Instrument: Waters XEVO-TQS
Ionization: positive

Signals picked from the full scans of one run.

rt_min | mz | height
2.87 | 128.918 | 5.2e7
2.87 | 128.854 | 5.1e7
2.87 | 128.982 | 5.0e7
2.87 | 129.046 | 4.7e7
2.87 | 128.726 | 4.6e7
2.87 | 128.598 | 4.2e7
2.87 | 128.662 | 4.1e7
2.87 | 344.936 | 1.5e7
2.87 | 344.616 | 1.5e7
2.87 | 344.680 | 1.5e7
2.87 | 344.808 | 1.4e7
2.87 | 344.744 | 1.4e7
2.87 | 345.000 | 1.3e7
2.87 | 344.872 | 1.1e7
2.87 | 345.064 | 1.0e7
4.26 | 136.215 | 2.5e7
4.31 | 135.895 | 3.2e7
4.31 | 136.087 | 3.1e7
4.31 | 135.767 | 3.0e7
4.31 | 136.279 | 2.1e7
4.31 | 135.575 | 2.0e7
4.31 | 135.511 | 1.2e7
4.36 | 135.959 | 3.1e7
4.36 | 135.703 | 2.6e7
4.36 | 135.639 | 2.5e7
4.47 | 136.023 | 3.2e7
4.47 | 136.151 | 3.0e7
4.47 | 135.831 | 3.0e7
4.47 | 136.343 | 1.0e7
8.74 | 120.150 | 2.3e7
8.79 | 119.958 | 2.3e7
8.79 | 119.510 | 1.1e7
9.11 | 119.830 | 2.2e7
9.26 | 120.278 | 1.1e7
9.32 | 119.574 | 1.5e7
9.74 | 120.086 | 2.4e7
9.84 | 119.702 | 1.9e7
9.90 | 119.766 | 2.1e7
9.95 | 120.022 | 2.3e7
10.00 | 119.638 | 1.8e7
10.21 | 119.894 | 2.3e7
10.27 | 149.208 | 1.1e7
10.53 | 190.683 | 1.0e7
10.58 | 166.937 | 1.4e7
10.85 | 120.214 | 1.9e7
11.00 | 191.131 | 1.0e7
11.32 | 168.602 | 1.2e7
11.32 | 190.939 | 1.0e7
11.64 | 168.922 | 1.5e7
11.85 | 148.888 | 1.7e7
12.06 | 97.172 | 1.6e7
12.16 | 167.193 | 1.3e7
12.43 | 190.811 | 9.8e6
12.48 | 168.729 | 1.4e7
12.53 | 190.875 | 1.2e7
12.53 | 148.504 | 1.0e7
12.59 | 96.980 | 1.8e7
12.59 | 148.760 | 1.6e7
12.59 | 149.080 | 1.5e7
12.64 | 167.001 | 1.5e7
12.64 | 168.986 | 1.4e7
12.64 | 148.632 | 1.4e7
12.64 | 166.681 | 1.4e7
12.69 | 97.108 | 1.8e7
12.74 | 96.852 | 1.8e7
12.74 | 148.696 | 1.6e7
12.74 | 96.596 | 1.3e7
12.74 | 168.665 | 1.3e7
12.74 | 168.537 | 1.2e7
12.74 | 166.553 | 1.2e7
12.85 | 148.824 | 1.6e7
12.85 | 166.873 | 1.6e7
12.85 | 168.858 | 1.5e7
12.85 | 166.809 | 1.5e7
12.85 | 169.050 | 1.4e7
12.90 | 96.788 | 1.7e7
12.90 | 168.794 | 1.5e7
13.06 | 167.065 | 1.5e7
13.27 | 167.129 | 1.4e7
13.32 | 166.617 | 1.3e7
13.32 | 191.003 | 1.2e7
13.38 | 96.724 | 1.6e7
13.38 | 96.532 | 1.1e7
13.38 | 169.178 | 1.1e7
13.43 | 96.916 | 2.0e7
13.43 | 148.952 | 1.7e7
13.43 | 96.660 | 1.6e7
13.69 | 149.016 | 1.7e7
13.75 | 149.144 | 1.5e7
13.85 | 148.568 | 1.3e7
13.90 | 97.044 | 1.8e7
13.90 | 166.745 | 1.4e7
13.90 | 169.114 | 1.3e7
13.90 | 97.236 | 1.1e7
14.12 | 191.067 | 1.1e7
14.96 | 399.148 | 1.6e7
14.96 | 399.020 | 1.4e7
14.96 | 398.892 | 1.3e7
14.96 | 398.956 | 1.2e7
14.96 | 399.084 | 1.1e7
14.96 | 398.764 | 1.1e7
14.96 | 398.828 | 1.0e7
15.12 | 412.973 | 1.7e7
15.12 | 413.229 | 1.7e7
15.12 | 413.037 | 1.7e7
15.12 | 413.101 | 1.7e7
15.12 | 412.845 | 1.6e7
15.12 | 391.019 | 1.5e7
15.12 | 412.909 | 1.5e7
15.12 | 413.165 | 1.5e7
15.12 | 391.083 | 1.5e7
15.12 | 412.781 | 1.3e7
15.12 | 391.147 | 1.3e7
15.12 | 391.211 | 1.3e7
15.12 | 390.891 | 1.3e7
15.12 | 390.955 | 1.2e7
15.12 | 390.827 | 1.1e7
15.12 | 391.275 | 1.1e7
15.12 | 413.357 | 1.1e7
15.12 | 412.717 | 1.1e7
15.12 | 412.653 | 1.0e7
15.12 | 390.699 | 9.6e6
15.33 | 331.943 | 1.3e8
15.33 | 332.007 | 1.3e8
15.33 | 332.071 | 1.3e8
15.33 | 332.519 | 1.3e8
15.33 | 332.135 | 1.3e8
15.33 | 332.199 | 1.3e8
15.33 | 332.263 | 1.3e8
15.33 | 332.327 | 1.3e8
15.33 | 332.391 | 1.3e8
15.33 | 332.455 | 1.3e8
15.33 | 331.751 | 1.3e8
15.33 | 331.879 | 1.3e8
15.33 | 331.815 | 1.3e8
15.33 | 331.687 | 1.3e8
15.33 | 332.583 | 1.3e8
15.33 | 333.095 | 1.3e8
15.33 | 333.287 | 1.3e8
15.33 | 333.159 | 1.3e8
15.33 | 333.031 | 1.3e8
15.33 | 333.223 | 1.3e8
15.33 | 332.967 | 1.3e8
15.33 | 333.351 | 1.2e8
15.33 | 332.903 | 1.1e8
15.33 | 332.839 | 1.1e8
15.33 | 332.775 | 1.0e8
15.33 | 333.415 | 1.0e8
15.33 | 332.647 | 9.0e7
15.33 | 332.711 | 8.6e7
15.33 | 333.479 | 8.1e7
15.33 | 331.623 | 7.9e7
15.33 | 304.164 | 4.3e7
15.33 | 304.292 | 4.1e7
15.33 | 304.036 | 4.0e7
15.33 | 303.972 | 3.9e7
15.33 | 303.908 | 3.4e7
15.33 | 333.607 | 3.1e7
15.33 | 303.716 | 2.2e7
15.33 | 333.991 | 1.8e7
15.33 | 333.671 | 1.7e7
15.33 | 334.055 | 1.6e7
15.33 | 334.247 | 1.6e7
15.33 | 333.863 | 1.6e7
15.33 | 333.927 | 1.5e7
15.33 | 334.119 | 1.5e7
15.33 | 334.439 | 1.5e7
15.33 | 334.183 | 1.4e7
15.33 | 333.735 | 1.4e7
15.33 | 338.023 | 1.2e7
15.33 | 305.124 | 1.2e7
15.38 | 359.785 | 1.3e8
15.38 | 359.849 | 1.3e8
15.38 | 359.913 | 1.3e8
15.38 | 359.977 | 1.3e8
15.38 | 360.041 | 1.3e8
15.38 | 360.105 | 1.3e8
15.38 | 360.169 | 1.3e8
15.38 | 360.233 | 1.3e8
15.38 | 360.297 | 1.3e8
15.38 | 360.361 | 1.3e8
15.38 | 360.425 | 1.3e8
15.38 | 360.489 | 1.3e8
15.38 | 359.721 | 1.3e8
15.38 | 360.553 | 1.2e8
15.38 | 361.257 | 8.6e7
15.38 | 360.617 | 8.5e7
15.38 | 361.065 | 8.5e7
15.38 | 361.129 | 8.3e7
15.38 | 361.001 | 8.2e7
15.38 | 361.193 | 8.1e7
15.38 | 361.321 | 8.1e7
15.38 | 361.385 | 8.0e7
15.38 | 360.937 | 7.9e7
15.38 | 360.873 | 7.3e7
15.38 | 361.449 | 6.9e7
15.38 | 360.809 | 6.8e7
15.38 | 359.657 | 6.7e7
15.38 | 360.745 | 6.2e7
15.38 | 333.543 | 5.7e7
15.38 | 360.681 | 5.7e7
15.38 | 361.513 | 5.1e7
15.38 | 304.228 | 4.2e7
15.38 | 304.100 | 4.0e7
15.38 | 361.577 | 3.5e7
15.38 | 304.356 | 3.5e7
15.38 | 304.420 | 3.5e7
15.38 | 303.844 | 3.0e7
15.38 | 303.780 | 2.9e7
15.38 | 304.484 | 2.6e7
15.38 | 359.593 | 1.7e7
15.38 | 361.641 | 1.7e7
15.38 | 331.559 | 1.6e7
15.38 | 304.548 | 1.4e7
15.38 | 303.652 | 1.4e7
15.38 | 361.705 | 1.3e7
15.38 | 362.153 | 1.3e7
15.38 | 362.025 | 1.3e7
15.38 | 361.833 | 1.2e7
15.38 | 362.089 | 1.1e7
15.38 | 362.281 | 1.1e7
15.38 | 361.961 | 1.1e7
15.38 | 305.252 | 1.1e7
15.38 | 361.769 | 1.1e7
15.38 | 362.345 | 1.1e7
15.38 | 361.897 | 1.1e7
15.38 | 362.217 | 1.1e7
15.38 | 305.060 | 1.1e7
15.38 | 334.503 | 1.1e7
15.38 | 304.996 | 1.1e7
15.38 | 362.409 | 1.0e7
15.38 | 721.158 | 9.6e6
15.43 | 458.353 | 1.9e7
15.43 | 458.481 | 1.7e7
15.43 | 338.151 | 1.3e7
15.43 | 338.215 | 1.2e7
15.43 | 457.777 | 1.1e7
15.49 | 458.225 | 1.9e7
15.49 | 458.161 | 1.9e7
15.49 | 458.417 | 1.8e7
15.49 | 458.097 | 1.7e7
15.49 | 458.289 | 1.7e7
15.49 | 457.905 | 1.6e7
15.49 | 458.033 | 1.6e7
15.49 | 457.969 | 1.5e7
15.49 | 457.841 | 1.4e7
15.49 | 458.545 | 1.2e7
15.49 | 338.407 | 1.2e7
15.49 | 458.609 | 1.1e7
15.54 | 337.895 | 1.3e7
15.54 | 338.087 | 1.3e7
15.54 | 337.959 | 1.3e7
15.54 | 338.279 | 1.2e7
15.54 | 338.343 | 1.2e7
15.54 | 337.831 | 1.2e7
15.59 | 182.107 | 3.1e7
15.59 | 181.979 | 2.8e7
15.59 | 182.171 | 2.8e7
15.59 | 182.235 | 2.8e7
15.59 | 182.043 | 2.8e7
15.59 | 182.299 | 2.7e7
15.59 | 181.851 | 2.7e7
15.59 | 181.915 | 2.7e7
15.59 | 182.363 | 2.3e7
15.59 | 181.787 | 2.3e7
15.59 | 181.723 | 1.9e7
15.59 | 182.427 | 1.3e7
15.59 | 181.659 | 1.2e7
15.59 | 514.229 | 9.9e6
15.64 | 514.101 | 1.1e7
15.64 | 514.165 | 1.0e7
15.64 | 514.613 | 1.0e7
15.64 | 514.293 | 1.0e7
15.64 | 514.549 | 1.0e7
15.64 | 514.485 | 1.0e7
15.64 | 514.037 | 9.7e6
15.64 | 514.421 | 9.6e6
16.38 | 180.506 | 9.8e6
16.44 | 180.890 | 1.9e7
16.44 | 139.927 | 1.9e7
16.44 | 180.762 | 1.7e7
16.44 | 181.082 | 1.7e7
16.44 | 180.826 | 1.7e7
16.44 | 181.146 | 1.7e7
16.44 | 139.607 | 1.6e7
16.49 | 181.018 | 2.0e7
16.49 | 139.671 | 1.8e7
16.49 | 180.698 | 1.8e7
16.49 | 180.634 | 1.7e7
16.49 | 140.183 | 1.6e7
16.49 | 140.119 | 1.5e7
16.49 | 180.570 | 1.3e7
16.49 | 199.004 | 1.0e7
16.49 | 199.068 | 1.0e7
16.54 | 139.991 | 1.9e7
16.54 | 180.954 | 1.9e7
16.54 | 140.055 | 1.9e7
16.54 | 139.799 | 1.8e7
16.54 | 139.863 | 1.7e7
16.54 | 181.211 | 1.4e7
16.54 | 198.940 | 1.1e7
16.59 | 139.735 | 1.9e7
16.59 | 139.543 | 1.2e7
18.70 | 225.886 | 1.4e7
18.70 | 135.703 | 1.1e7
18.76 | 123.606 | 9.8e6
18.81 | 124.310 | 1.1e7
18.86 | 124.182 | 1.7e7
18.91 | 136.151 | 1.4e7
18.91 | 226.206 | 1.0e7
19.12 | 123.990 | 1.7e7
19.12 | 136.023 | 1.3e7
19.12 | 303.844 | 1.2e7
19.12 | 131.863 | 1.1e7
19.12 | 124.950 | 1.0e7
19.12 | 303.780 | 1.0e7
19.23 | 136.215 | 1.2e7
19.23 | 135.639 | 1.0e7
19.23 | 275.042 | 1.0e7
19.28 | 135.831 | 1.3e7
19.28 | 311.781 | 1.3e7
19.28 | 303.972 | 1.2e7
19.28 | 226.142 | 1.1e7
19.28 | 125.142 | 9.6e6
19.34 | 333.479 | 1.6e7
19.34 | 312.101 | 1.4e7
19.34 | 304.100 | 1.4e7
19.34 | 136.087 | 1.4e7
19.34 | 135.767 | 1.2e7
19.34 | 312.165 | 1.1e7
19.34 | 225.758 | 1.1e7
19.34 | 304.292 | 1.1e7
19.34 | 131.799 | 1.1e7
19.39 | 304.164 | 1.4e7
19.39 | 312.037 | 1.2e7
19.39 | 225.694 | 1.1e7
19.44 | 124.246 | 1.5e7
19.44 | 135.959 | 1.3e7
19.44 | 333.543 | 1.3e7
19.44 | 304.228 | 1.3e7
19.44 | 225.950 | 1.2e7
19.44 | 303.908 | 1.1e7
19.44 | 304.356 | 1.1e7
19.49 | 123.798 | 1.7e7
19.49 | 123.926 | 1.6e7
19.49 | 124.118 | 1.6e7
19.49 | 135.895 | 1.5e7
19.49 | 311.973 | 1.3e7
19.49 | 226.078 | 1.3e7
19.49 | 131.991 | 1.2e7
19.49 | 132.119 | 1.2e7
19.49 | 131.927 | 1.1e7
19.49 | 132.055 | 1.1e7
19.49 | 311.717 | 1.0e7
19.49 | 304.420 | 1.0e7
19.55 | 149.912 | 2.1e7
19.55 | 226.014 | 1.4e7
19.55 | 304.036 | 1.3e7
19.55 | 152.920 | 1.3e7
19.55 | 149.592 | 1.2e7
19.55 | 311.845 | 1.2e7
19.55 | 132.183 | 1.2e7
19.55 | 225.822 | 1.2e7
19.60 | 150.104 | 2.4e7
19.60 | 149.976 | 2.3e7
19.60 | 149.848 | 2.2e7
19.60 | 150.232 | 2.1e7
19.60 | 150.040 | 2.1e7
19.60 | 149.720 | 2.0e7
19.60 | 150.168 | 1.9e7
19.60 | 149.784 | 1.8e7
19.60 | 149.656 | 1.6e7
19.60 | 150.296 | 1.6e7
19.60 | 332.647 | 1.5e7
19.65 | 312.229 | 1.1e7
19.65 | 312.293 | 9.8e6
19.81 | 152.856 | 1.4e7
19.92 | 280.738 | 1.0e7
20.07 | 122.006 | 1.0e7
20.13 | 153.176 | 1.3e7
20.50 | 413.037 | 1.1e7
20.50 | 413.101 | 1.0e7
20.50 | 413.165 | 1.0e7
20.50 | 412.909 | 9.9e6
20.50 | 412.973 | 9.6e6
20.65 | 153.048 | 1.4e7
21.02 | 152.664 | 1.2e7
21.29 | 152.728 | 1.4e7
21.50 | 153.112 | 1.3e7
21.66 | 152.984 | 1.3e7
21.97 | 264.737 | 3.5e7
22.08 | 152.600 | 1.1e7
22.13 | 265.185 | 3.2e7
22.13 | 152.792 | 1.4e7
22.24 | 334.055 | 9.6e6
22.29 | 265.121 | 3.7e7
22.29 | 253.088 | 2.3e7
22.50 | 265.249 | 3.1e7
22.50 | 265.313 | 2.2e7
22.66 | 265.057 | 3.5e7
